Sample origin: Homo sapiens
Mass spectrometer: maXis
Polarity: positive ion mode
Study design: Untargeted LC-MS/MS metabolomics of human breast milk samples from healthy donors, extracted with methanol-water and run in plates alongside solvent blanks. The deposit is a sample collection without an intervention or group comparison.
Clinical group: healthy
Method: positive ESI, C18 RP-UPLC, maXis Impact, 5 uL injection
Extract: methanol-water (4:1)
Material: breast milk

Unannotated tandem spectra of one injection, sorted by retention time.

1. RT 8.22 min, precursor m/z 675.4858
139.0387   8 | 299.0529   8
319.1882   19 | 321.2064   8
322.2137   11 | 337.2075   100
338.2102   23 | 339.2245   36
340.2307   18 | 355.2141   17
357.2438   17 | 379.2876   8
395.1371   9 | 675.4944   21

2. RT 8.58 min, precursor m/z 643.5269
166.1645   3 | 177.0429   3
183.0028   3 | 184.0710   4
305.2472   4 | 339.2192   3
339.2949   5 | 360.1525   3
461.3383   3 | 622.1141   3
625.0665   3 | 641.4240   6
641.9253   10 | 643.5274   100

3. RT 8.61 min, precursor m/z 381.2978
131.0009   34 | 140.9866   31
153.0210   24 | 167.0358   27
170.9935   46 | 174.9892   93
185.0109   94 | 187.0062   35
189.0060   100 | 191.0017   23
195.0709   31 | 199.0280   74
203.0243   45 | 381.2968   47

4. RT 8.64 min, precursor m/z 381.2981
131.0002   24 | 132.9937   21
157.0168   38 | 167.0383   24
169.0286   19 | 170.9970   22
174.9902   64 | 185.0116   100
189.0057   78 | 191.0027   16
199.0289   31 | 201.0213   23
203.0232   43 | 381.2986   64

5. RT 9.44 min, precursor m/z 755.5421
117.0905   4 | 125.0006   4
175.1315   2 | 184.0737   100
185.0756   4 | 361.2884   4
364.2655   2 | 445.2837   2
447.2946   4 | 505.3339   5
563.3904   3 | 617.5116   5
618.5161   2 | 679.4649   3

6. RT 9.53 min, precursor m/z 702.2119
167.0550   20 | 184.0746   76
223.0654   47 | 225.0446   33
285.0079   45 | 297.0817   22
299.0630   55 | 300.0611   20
355.0713   100 | 356.0726   35
357.0705   24 | 359.0310   65
371.1008   21 | 429.0937   31

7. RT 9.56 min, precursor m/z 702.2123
167.0549   17 | 184.0746   73
223.0639   36 | 225.0495   18
267.0016   18 | 285.0149   24
297.0807   17 | 299.0636   66
341.0168   19 | 355.0710   100
356.0671   34 | 357.0668   26
359.0273   54 | 429.0854   21

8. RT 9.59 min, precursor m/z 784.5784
117.0902   5 | 175.1332   3
184.0743   100 | 185.0768   4
447.2923   9 | 505.3292   6
563.3875   4 | 603.5414   4
617.5043   5 | 621.4216   7
679.4540   5 | 737.5104   3
738.4924   5 | 784.5811   14

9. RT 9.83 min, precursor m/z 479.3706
105.0366   34 | 171.0315   24
228.2303   22 | 253.0444   39
256.2862   34 | 337.2277   22
366.1780   24 | 420.3548   26
479.3673   100

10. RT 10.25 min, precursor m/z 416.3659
123.0839   4 | 149.0961   3
150.0683   16 | 151.0752   100
152.0809   16 | 153.0849   2
163.0744   3 | 163.1124   3
177.0928   5 | 191.1065   29
192.1124   4 | 205.1222   5
206.1257   3 | 416.3640   30

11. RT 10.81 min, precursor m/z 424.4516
88.0759   9 | 95.0887   6
114.1293   4 | 128.9634   5
133.9804   4 | 172.1772   7
173.8541   4 | 181.0263   4
191.0216   4 | 200.1999   14
201.0192   4 | 202.2135   4
309.1114   4 | 424.4548   100

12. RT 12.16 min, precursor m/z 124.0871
83.0628   25 | 92.0428   7
95.0677   6 | 106.0650   18
107.0590   20 | 108.0715   18
109.0513   8 | 111.0518   8
121.0774   5 | 124.0884   100
